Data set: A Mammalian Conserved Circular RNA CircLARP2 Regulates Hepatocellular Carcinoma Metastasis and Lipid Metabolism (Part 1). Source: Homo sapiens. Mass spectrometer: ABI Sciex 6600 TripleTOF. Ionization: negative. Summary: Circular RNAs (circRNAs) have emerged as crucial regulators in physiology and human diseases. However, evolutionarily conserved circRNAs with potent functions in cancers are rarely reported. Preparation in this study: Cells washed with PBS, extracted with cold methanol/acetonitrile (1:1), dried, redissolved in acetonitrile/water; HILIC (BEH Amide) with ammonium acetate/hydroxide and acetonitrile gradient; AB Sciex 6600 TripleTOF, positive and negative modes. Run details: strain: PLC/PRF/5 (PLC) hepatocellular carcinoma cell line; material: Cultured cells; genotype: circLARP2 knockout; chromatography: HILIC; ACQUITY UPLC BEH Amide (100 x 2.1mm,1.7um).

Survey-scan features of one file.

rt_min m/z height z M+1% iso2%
8.77 935.571 2.1e5 1 60 -
8.77 1518.079 1.9e5 1 89 65
8.77 901.509 1.3e5 - - -
8.77 1548.048 1.3e5 1 117 -
8.77 1587.069 1.2e5 - - -
8.77 876.509 9.9e4 - - -
8.78 740.527 1.1e6 1 47 -
8.78 876.578 5.8e5 1 57 -
8.78 831.554 5.3e5 1 72 -
8.78 915.528 2.3e5 1 76 -
8.78 966.493 1.2e5 - - -
8.78 980.520 1.0e5 - - -
8.80 771.521 4.9e5 - - -
8.80 756.522 2.4e5 - - -
8.80 930.505 1.4e5 - - -
8.80 794.561 1.4e5 - - -
8.80 1001.496 1.2e5 - - -
8.80 977.542 1.0e5 - - -
8.82 820.553 5.9e5 - - -
8.82 939.525 4.9e5 1 61 20
8.82 823.547 2.5e5 - - -
8.82 1603.082 1.3e5 1 87 -
8.82 926.595 1.2e5 - - -
8.82 880.537 1.1e5 - - -
8.82 721.452 1.1e5 - - -
8.82 1530.080 1.1e5 - - -
8.82 889.568 1.0e5 - - -
8.84 878.580 8.0e5 1 48 -
8.84 953.541 6.6e5 1 55 -
8.84 843.544 4.9e5 1 50 -
8.84 690.438 3.4e5 1 52 -
8.84 819.542 2.4e5 - - -
8.84 1297.768 1.8e5 1 94 -
8.84 733.525 1.7e5 - - -
8.84 1641.099 1.3e5 1 79 -
8.84 1615.083 1.2e5 1 78 -
8.84 860.641 1.1e5 - - -
8.85 1099.670 3.9e5 1 34 38
8.85 1131.681 1.6e5 1 78 -
8.85 1021.528 1.5e5 1 79 -
